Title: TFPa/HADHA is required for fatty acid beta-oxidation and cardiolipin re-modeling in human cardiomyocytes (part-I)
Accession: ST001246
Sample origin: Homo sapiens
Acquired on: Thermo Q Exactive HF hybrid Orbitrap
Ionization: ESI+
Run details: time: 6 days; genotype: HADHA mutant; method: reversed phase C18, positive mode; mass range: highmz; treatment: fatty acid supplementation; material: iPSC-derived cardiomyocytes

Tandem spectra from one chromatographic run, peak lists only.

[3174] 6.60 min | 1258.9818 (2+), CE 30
652.5999;100
776.5935;85
835.6700;73
809.6548;71
626.5845;60
86.0965;52
836.6639;52
750.5756;50
146.9816;40
653.6019;39
304.2265;38
777.5947;22
810.6464;19
627.5829;15
711.0387;14
1310.8541;13
201.6681;11
658.5987;11

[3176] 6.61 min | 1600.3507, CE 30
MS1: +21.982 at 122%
184.0734;100
86.0963;13
304.2156;7
185.0762;6
124.9996;6

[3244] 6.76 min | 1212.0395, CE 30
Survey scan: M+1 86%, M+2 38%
617.5109;100
304.2167;8

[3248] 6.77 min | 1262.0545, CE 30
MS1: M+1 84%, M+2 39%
667.5256;100
304.2262;17
711.0317;9
338.3260;9
419.1839;9
794.0417;9
599.1545;8
409.2027;8
220.8578;8

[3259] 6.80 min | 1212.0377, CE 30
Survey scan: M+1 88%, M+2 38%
617.5101;100
304.1933;3

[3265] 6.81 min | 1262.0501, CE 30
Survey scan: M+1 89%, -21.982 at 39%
667.5280;100
304.2138;31
616.5637;20
710.9870;8
716.5425;8
668.5381;7
310.7896;6
88.0691;5
296.8716;5

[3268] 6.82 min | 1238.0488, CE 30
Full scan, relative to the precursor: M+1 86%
643.5253;100
617.5096;50
304.2208;29
616.5670;13
486.1085;8
620.5571;7
383.2609;7
81.9059;6

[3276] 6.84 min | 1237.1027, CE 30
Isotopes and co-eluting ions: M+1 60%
616.5634;100
643.5170;16
642.5775;10
304.1975;5

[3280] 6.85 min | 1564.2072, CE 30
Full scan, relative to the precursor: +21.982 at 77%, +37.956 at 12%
391.3202;100
304.2028;39
392.3303;11
95.0856;11
81.0698;10
294.3153;10
136.8027;9
121.1012;9
219.1416;8
1210.4075;8
148.3465;8
79.8572;8
114.9028;8
72.3572;7
192.6841;7
135.1180;7

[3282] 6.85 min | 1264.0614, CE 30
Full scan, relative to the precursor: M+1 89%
643.5229;100
304.2091;23
642.5786;15
826.5773;5
276.9819;4
1017.7256;4

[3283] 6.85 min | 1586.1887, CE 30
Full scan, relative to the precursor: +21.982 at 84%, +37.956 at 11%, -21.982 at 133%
805.5975;100
804.5845;93
304.2194;65
120.9662;60
164.0084;30
761.5367;28
762.5522;20
946.1241;16
81.7663;16
1315.9050;16
949.7549;15
103.5403;15
371.4949;14
104.9468;14
120.9838;13

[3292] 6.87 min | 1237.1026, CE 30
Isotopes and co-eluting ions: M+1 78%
616.5637;100
643.5139;19
304.2215;11
710.8928;5
642.5807;4
616.4534;4
1040.7062;3
1059.8502;3

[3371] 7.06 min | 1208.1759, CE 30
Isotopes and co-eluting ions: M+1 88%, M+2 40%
615.5798;100

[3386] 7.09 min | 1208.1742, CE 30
615.5793;100

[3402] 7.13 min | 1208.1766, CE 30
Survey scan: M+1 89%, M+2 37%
615.5793;100
304.2051;5

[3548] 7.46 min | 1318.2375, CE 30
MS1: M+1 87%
670.6105;100

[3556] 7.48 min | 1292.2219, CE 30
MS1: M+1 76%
670.6099;100
644.5953;50
304.2226;7

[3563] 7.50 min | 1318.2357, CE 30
670.6104;100

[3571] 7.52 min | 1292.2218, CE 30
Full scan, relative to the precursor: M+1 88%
670.6105;100
644.5964;55
304.2058;9

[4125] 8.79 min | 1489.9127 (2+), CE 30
1489.9114;100
873.4025;61
899.4202;57
597.1978;53
619.1758;30
461.2040;25
304.2145;23
278.9407;20
300.9243;17
571.1804;16
593.1613;7
1187.6772;7
85.4079;6
712.4039;6
1958.6475;5
463.9935;5
2007.4542;5
1588.4578;5

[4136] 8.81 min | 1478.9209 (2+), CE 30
278.9411;100
1490.9034;74
1468.9192;57
304.2235;51
198.9740;51
461.2052;47
597.1927;44
873.3954;39
900.4174;23
1491.8933;23
899.4107;22
304.1854;21
895.4413;20
712.4924;20
598.1956;18
874.4082;18
619.1652;17
296.9494;16

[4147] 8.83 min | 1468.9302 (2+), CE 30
1468.9270;100
278.9407;76
198.9742;31
296.9516;29
599.4980;17
896.4440;17
81.0699;16
870.4348;15
573.4883;15
95.0855;14
461.2022;14
600.5038;14
869.4318;14
895.4493;13
574.4898;12
878.4417;10
877.4369;10
851.4135;10

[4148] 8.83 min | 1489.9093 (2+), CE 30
1489.9109;100
597.1947;60
873.4041;54
899.4188;53
461.2039;27
619.1803;26
278.9401;19
571.1811;17
260.9314;12
300.9239;11
304.2247;10
593.1648;9
435.1904;8
1209.6689;7
198.9747;7
1187.6841;5
797.4679;4
771.4613;4

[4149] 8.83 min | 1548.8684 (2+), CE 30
1490.9283;100
597.1937;68
899.4091;47
304.1915;30
304.2297;29
900.4037;23
461.2024;22
873.3952;18
1511.5948;17
1489.8600;17
79.1588;15
1969.5725;15
1131.1093;14
233.8457;14
103.5929;14
89.8289;13

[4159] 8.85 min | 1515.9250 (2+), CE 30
899.4180;100
1515.9237;90
597.1957;71
461.2040;36
619.1778;31
278.9405;14
304.2140;13
1235.6794;7
198.9743;7
1213.6898;7
797.4689;6
300.9228;6
260.9292;5
899.2309;5
99.9316;4
711.2233;4
2123.8276;3
114.8640;3

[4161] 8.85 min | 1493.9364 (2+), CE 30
1493.9397;100
278.9407;95
895.4476;85
599.5027;67
877.4336;49
296.9504;37
198.9742;32
81.0699;25
461.2036;20
741.4457;19
95.0855;14
597.1967;12
304.2198;10
109.1009;8
121.1012;5
124.9375;5
263.2361;4
600.5067;4

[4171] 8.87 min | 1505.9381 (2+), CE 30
899.4102;100
278.9423;96
1516.9087;70
599.5009;66
597.1914;56
900.4141;54
1494.9376;54
461.2029;49
304.2272;47
619.1794;29
712.3986;29
895.4445;28
1515.9147;26
296.9503;25
1493.9298;25
198.9753;22
1517.9182;18
1333.2681;16

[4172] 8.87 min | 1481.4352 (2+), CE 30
278.9406;100
304.2268;85
599.4969;81
274.9695;50
895.4518;38
712.3005;34
1466.1302;30
591.1783;25
974.5609;23
114.2071;23
298.1259;23
1515.9308;22
656.6422;22
82.2971;19

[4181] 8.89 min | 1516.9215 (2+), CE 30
1516.9280;100
899.4176;75
900.4219;72
597.1962;67
619.1763;36
461.2043;30
598.1995;24
278.9400;22
300.9227;17
620.1814;16
304.1980;13
1236.6761;12
260.9306;12
462.2044;11
1214.7014;7
797.4778;6
878.4406;5
198.9754;5

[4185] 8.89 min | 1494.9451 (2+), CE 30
599.5037;100
278.9407;85
1494.9425;72
198.9745;36
81.0699;34
896.4493;34
895.4482;32
600.5052;32
296.9509;31
95.0855;31
461.2037;20
878.4399;17
877.4403;17
109.1012;15
123.1168;11
93.0699;10
741.4446;10
263.2378;8

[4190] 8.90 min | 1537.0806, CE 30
88.1121;100
599.5034;75
304.1931;19
304.2302;11
81.0698;11
711.1644;9
95.0856;9
322.0966;8
404.1120;7
625.7198;7
868.1999;6
93.8818;6
898.9604;6
72.3648;6
149.2457;6
128.3751;5
117.2921;5

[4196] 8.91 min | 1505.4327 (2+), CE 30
278.9400;100
899.4220;99
461.2020;77
597.1987;73
1515.9419;60
1516.9375;58
895.4444;51
877.4311;47
599.5031;45
198.9737;45
1493.9249;42
296.9508;38
619.1757;38
900.4105;36
1494.9197;31
304.2271;28
81.0698;19
600.5045;17

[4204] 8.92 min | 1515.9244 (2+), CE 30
899.4176;100
1515.9240;71
597.1961;57
461.2033;28
619.1777;26
278.9404;15
300.9236;9
260.9292;9
1213.7122;9
1235.6832;8
797.4741;7
304.2004;7
877.4440;5
198.9746;3

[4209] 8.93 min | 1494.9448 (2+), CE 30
1494.9469;100
278.9406;98
599.5024;84
896.4487;48
895.4477;45
296.9510;42
600.5060;38
198.9743;37
81.0699;31
877.4356;28
95.0855;25
878.4359;25
461.2029;18
741.4417;13
742.4465;11
597.1952;11
109.1010;9
79.0543;8

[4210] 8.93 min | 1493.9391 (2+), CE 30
1493.9425;100
278.9403;90
895.4479;80
599.5032;64
877.4371;41
296.9509;38
198.9744;37
461.2035;27
81.0700;24
95.0854;19
741.4471;16
597.1953;10
109.1014;10
304.2183;6
93.0701;6
142.9489;6
124.9380;6
123.1174;6

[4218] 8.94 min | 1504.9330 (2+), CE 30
278.9400;100
899.4174;94
597.1949;72
1515.9297;64
461.2048;54
895.4384;48
1516.9316;47
900.4208;42
599.5031;40
198.9736;37
304.2136;33
1493.9110;31
296.9507;31
1494.9308;29
619.1798;27
877.4314;23
598.1987;19
260.9293;13

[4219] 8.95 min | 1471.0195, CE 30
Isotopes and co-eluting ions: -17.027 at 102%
304.2044;100
600.5079;86
601.5088;69
599.5016;27
81.0699;25
602.5159;22
885.0430;22
620.1967;19
800.3145;19
309.3270;17
998.0739;17
304.2397;17
149.1048;17
132.1113;15

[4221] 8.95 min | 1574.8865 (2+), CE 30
899.4164;100
304.2240;94
900.4100;92
1516.8912;89
597.1937;87
619.1774;35
1515.9386;30
461.2018;29
2779.5498;26
711.1784;26
2984.8501;25
2990.1790;24
280.9648;23
85.4803;21
292.7180;21
621.8602;20
339.9499;20
88.7469;19

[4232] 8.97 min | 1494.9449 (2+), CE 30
278.9406;100
1494.9448;100
599.5033;58
895.4478;46
600.5060;44
896.4510;40
296.9513;40
198.9744;37
81.0699;36
877.4327;24
95.0855;23
878.4399;23
461.2043;18
597.1994;11
626.5251;11
109.1014;10
741.4460;9
123.1168;9

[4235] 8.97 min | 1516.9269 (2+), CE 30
1516.9254;100
899.4165;68
900.4230;56
597.1951;54
619.1802;28
461.2025;27
278.9400;20
598.1989;20
620.1824;10
300.9235;10
304.1989;10
462.2108;9
260.9306;9
1236.6947;5
797.4717;5
1214.7032;5
198.9760;5
877.4478;3

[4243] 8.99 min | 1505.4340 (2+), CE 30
899.4195;100
278.9413;94
304.2105;60
895.4462;51
597.1963;48
1516.8943;47
599.4988;21
900.4144;20
1515.9144;20
1493.9293;19
296.9518;19
896.4622;19
461.2007;17
598.1996;16
119.1704;15
299.7759;15
278.9707;14
714.6829;13

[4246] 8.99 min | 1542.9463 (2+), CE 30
1542.9447;100
597.1995;40
899.4190;38
925.4318;30
926.4353;28
900.4098;24
619.1752;23
304.2204;19
461.2023;19
598.2032;10
278.9403;9
645.1932;9
198.9744;7
300.9223;6
1240.7012;6
462.2051;6
623.2114;5
620.1760;5

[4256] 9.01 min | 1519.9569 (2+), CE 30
278.9405;100
1519.9583;93
895.4459;44
198.9745;38
921.4634;33
296.9513;31
625.5178;27
599.5035;25
81.0699;24
461.2042;23
877.4319;21
903.4488;20
304.2097;18
741.4363;11
95.0853;11
597.1934;10
767.4618;6
260.9296;5

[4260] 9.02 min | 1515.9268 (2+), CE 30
899.4175;100
1515.9269;90
597.1959;50
619.1779;34
461.2032;22
278.9413;13
304.2290;7
1235.6807;7
797.4617;6
304.1903;6
1213.6960;6
899.2307;5
821.0668;5
300.9225;4
118.0088;4
246.7914;4
902.9388;3
957.0320;3

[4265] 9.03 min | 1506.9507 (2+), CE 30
304.2072;100
278.9422;97
599.5029;33
1847.7354;30
198.9743;29
296.9515;27
1318.9487;26
1569.6187;23
462.7456;22
711.1220;21
143.6065;21
162.8302;19
110.9959;18
113.6813;18
134.6281;17
86.7176;16
122.6031;16

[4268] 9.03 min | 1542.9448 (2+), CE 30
1542.9482;100
597.1967;44
899.4202;38
925.4375;38
900.4327;33
461.2029;30
926.4295;29
619.1714;27
304.2205;22
278.9402;20
623.2152;18
598.2008;11
487.2125;8
300.9228;8
2696.5134;7
198.9746;7
645.1985;6
2449.9854;6

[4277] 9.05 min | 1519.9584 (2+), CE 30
1519.9586;100
278.9408;84
296.9502;52
895.4439;38
921.4557;37
198.9747;37
599.5028;33
625.5162;31
461.2074;17
877.4281;17
304.1944;15
81.0699;10
93.0698;10
95.0850;9
109.1008;9
304.2339;8
903.4479;8
741.4451;7

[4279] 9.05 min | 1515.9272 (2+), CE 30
1515.9269;100
899.4216;93
597.1944;62
461.2035;35
619.1766;27
278.9409;19
304.2298;12
300.9208;10
304.1891;8
1213.7000;7
1235.6511;7
797.4536;6
105.9571;5
198.7106;5
123.3753;5
85.0707;5
141.8042;5
198.9751;5

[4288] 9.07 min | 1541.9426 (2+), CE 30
1541.9423;100
597.1946;62
899.4128;59
925.4289;53
304.2162;39
461.2055;33
619.1779;27
645.1912;24
278.9406;14
623.2094;11
712.7397;10
1261.6835;9
377.0416;8
604.9477;8
300.9235;7
487.2186;7
720.7667;6
163.6989;6

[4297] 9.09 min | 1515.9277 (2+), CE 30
899.4165;100
1515.9348;84
597.1967;55
619.1785;30
304.2207;30
461.2058;14
712.5406;9
304.1844;8
737.0706;8
278.9425;7
193.6508;6
146.5680;6
78.8485;6
182.5387;6
139.7593;5

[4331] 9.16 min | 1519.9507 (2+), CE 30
1519.9608;100
278.9404;88
304.2254;31
601.5166;28
296.9510;27
198.9740;17
919.4280;15
461.2030;14
897.4542;13
81.0700;11
901.4418;11
921.4543;9
95.0857;9
877.4189;8
597.1902;8
879.4663;8
711.1855;8
428.5758;8

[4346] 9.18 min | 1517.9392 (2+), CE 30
1517.9366;100
899.4144;54
901.4373;47
597.1954;44
461.2049;25
619.1752;24
599.2051;21
304.2086;16
621.1877;16
278.9408;15
1237.6913;12
300.9219;11
1215.7169;6
198.9737;6
260.9307;6
463.2216;6
340.9543;5
799.4688;4

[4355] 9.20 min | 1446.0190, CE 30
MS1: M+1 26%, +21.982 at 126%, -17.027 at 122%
304.1949;100
95.0857;45
274.9693;40
575.4950;32
598.6362;31
123.1172;29

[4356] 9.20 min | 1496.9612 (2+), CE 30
278.9406;100
1496.9624;97
198.9743;43
296.9518;37
897.4618;25
599.5040;24
601.5181;22
81.0699;22
895.4468;21
896.4552;19
602.5239;19
95.0857;17
898.4609;16
600.5064;15
109.1012;14
461.2038;14
880.4513;12
877.4396;12

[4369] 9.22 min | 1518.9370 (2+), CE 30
1518.9443;100
597.1981;34
901.4347;33
899.4167;30
902.4331;25
900.4238;22
619.1777;22
278.9404;19
461.2061;19
599.2100;17
598.2012;17
621.1957;12
300.9243;11
260.9312;11
463.2212;9
620.1813;8
304.1960;8
198.9750;5

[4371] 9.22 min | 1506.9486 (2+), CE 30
278.9408;100
1517.9572;68
901.4380;62
597.1958;61
899.4080;58
1518.9286;56
198.9742;48
1495.9309;44
304.2205;38
461.2023;36
1496.9518;35
599.2071;34
599.4979;34
296.9506;33
601.5173;20
895.4376;18
81.0699;17
619.1768;17

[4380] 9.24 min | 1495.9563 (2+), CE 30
1495.9584;100
278.9406;88
198.9743;39
895.4450;34
296.9509;31
601.5172;30
897.4656;29
599.5033;25
461.2029;24
81.0700;22
879.4514;20
95.0855;20
877.4384;14
109.1012;9
463.2192;7
597.1999;7
93.0700;7
304.2031;6

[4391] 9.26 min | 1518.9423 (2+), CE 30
1518.9418;100
901.4337;50
597.1949;46
899.4191;39
902.4380;37
900.4186;34
461.2039;25
278.9410;22
619.1797;22
599.2129;21
598.2008;18
621.1899;15
300.9229;15
304.2098;13
198.9745;12
260.9296;11
620.1804;11
600.2134;9

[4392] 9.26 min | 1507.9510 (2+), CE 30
278.9401;100
597.1969;55
901.4431;47
1518.9153;42
198.9751;41
1517.9208;41
899.4187;40
1496.9385;38
304.2180;36
461.2049;35
1495.9285;29
599.2112;26
599.5008;26
296.9517;16
895.4449;14
897.4553;12
81.0699;12
95.0855;12

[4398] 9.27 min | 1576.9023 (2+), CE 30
1576.8793;100
1518.9082;100
304.2207;94
901.4301;87
597.1914;43
899.4293;39
900.4224;35
619.1747;28
787.4357;27
902.4277;26
711.1276;26
89.9436;24
278.9406;23
644.6100;22
298.8452;21
120.5523;21
396.0186;20
212.2210;20

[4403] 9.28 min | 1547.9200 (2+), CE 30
901.4205;100
304.2271;94
597.1960;61
899.4177;60
304.1867;56
278.9402;50
900.3951;45
461.2051;39
902.4387;36
2584.6079;35
292.2632;31
183.2577;29
163.9741;29
99.2000;26
82.3278;23

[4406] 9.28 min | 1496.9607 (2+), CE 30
278.9404;100
1496.9606;81
198.9743;41
296.9510;40
601.5193;26
81.0700;23
95.0856;23
599.5027;21
895.4496;20
897.4620;20
896.4517;19
600.5078;17
898.4703;17
461.2028;15
602.5204;13
880.4495;12
878.4373;11
879.4537;10

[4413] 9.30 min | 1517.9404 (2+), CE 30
1517.9391;100
899.4184;53
901.4359;48
597.1963;39
619.1804;19
599.2078;19
461.2035;18
278.9402;14
300.9237;8
621.1985;8
260.9313;7
1237.7162;7
1215.7198;7
304.2288;6
304.1887;4
340.9572;4
712.6708;3
168.6539;3

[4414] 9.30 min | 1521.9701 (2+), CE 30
1521.9774;100
278.9405;87
296.9513;45
198.9746;30
895.4357;25
304.2162;23
461.2051;11
81.0700;11
627.5345;11
905.4622;9
109.1011;9
923.4707;8
599.5018;8
921.4546;8
2024.2589;8
95.0854;7
408.6194;7
158.2248;7

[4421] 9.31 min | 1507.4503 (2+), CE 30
278.9405;100
899.4154;43
304.1931;35
1517.9423;34
1518.9194;24
601.5172;23
897.4524;21
304.2327;20
901.4244;20
713.2172;19
877.4359;17
260.9304;17
597.1895;16
900.4243;15
2541.8652;14
1496.9204;14
1495.9724;13
599.5005;13

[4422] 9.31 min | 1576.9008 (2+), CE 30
304.2169;100
1576.8890;97
1518.9172;78
597.1931;73
899.4227;57
278.9406;31
901.4340;31
900.4218;31
902.4334;26
619.1842;22
2867.3379;22
121.3599;22
1515.8749;20
2091.1177;19
119.9880;17

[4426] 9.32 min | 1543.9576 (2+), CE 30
1543.9650;100
597.1993;27
927.4487;25
925.4269;24
901.4278;24
304.2188;23
899.4172;22
278.9404;8
461.2020;7
619.1807;7
1275.6975;6
485.9550;5
711.1274;5
221.5998;5
175.1208;5
1136.6260;5
304.1827;5
685.2994;5

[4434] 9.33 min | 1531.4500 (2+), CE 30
304.2172;100
597.1987;96
899.4152;71
901.4354;45
461.2023;45
599.2092;40
278.9419;39
1543.9070;32
619.1683;28
1518.8942;24
927.4454;24
114.7270;22
1087.1920;20
162.3158;20
266.8668;19
79.9480;19
114.5845;18
74.1705;17

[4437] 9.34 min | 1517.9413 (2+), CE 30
1517.9398;100
899.4161;42
901.4320;40
597.1979;28
619.1796;17
304.2126;14
599.2134;13
461.2052;13
1237.6805;5
278.9417;5
1215.7180;5
168.6536;4
300.9233;4
340.9558;4
198.9738;4
463.2181;4
621.1902;3
425.9657;3

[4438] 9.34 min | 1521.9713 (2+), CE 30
278.9406;100
1521.9752;94
198.9746;45
296.9516;45
921.4557;23
895.4401;23
81.0700;21
877.4293;19
897.4560;19
461.2005;18
601.5208;18
304.1952;18
95.0856;17
599.4990;10
625.5193;9
903.4532;9
93.0700;8
923.4725;7

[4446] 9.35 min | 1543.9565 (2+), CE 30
1543.9581;100
597.1971;36
899.4147;36
925.4291;26
927.4454;25
901.4315;22
461.2021;20
278.9398;20
304.2143;19
619.1774;10
599.2127;8
623.2116;8
300.9226;7
645.1973;5
340.9525;5
647.2081;5
2681.0298;5
198.9747;5

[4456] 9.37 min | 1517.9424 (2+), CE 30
1517.9373;100
901.4344;46
899.4127;45
597.1962;33
304.2106;24
619.1777;20
461.2017;10
278.9405;10
1237.6890;9
599.2112;9
300.9203;6
925.1855;6
260.9302;5
463.2151;5
757.8871;5
198.9742;5
688.5676;4
154.8010;4

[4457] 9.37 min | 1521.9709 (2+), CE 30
1521.9707;100
278.9405;83
296.9525;38
198.9741;29
304.2164;26
921.4564;23
897.4567;21
81.0697;20
923.4656;12
599.5023;11
95.0854;9
903.4479;9
627.5312;8
879.4528;8
463.2184;8
461.2026;8
601.5193;7
895.4335;7

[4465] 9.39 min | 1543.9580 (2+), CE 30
1543.9606;100
597.1928;48
304.2094;48
901.4262;37
461.2037;34
925.4239;32
899.4105;28
927.4418;16
278.9398;16
599.2115;15
619.1780;12
623.2109;11
2423.0864;11
621.1886;10
971.8995;9
121.6723;9
1667.8599;8
340.9549;8
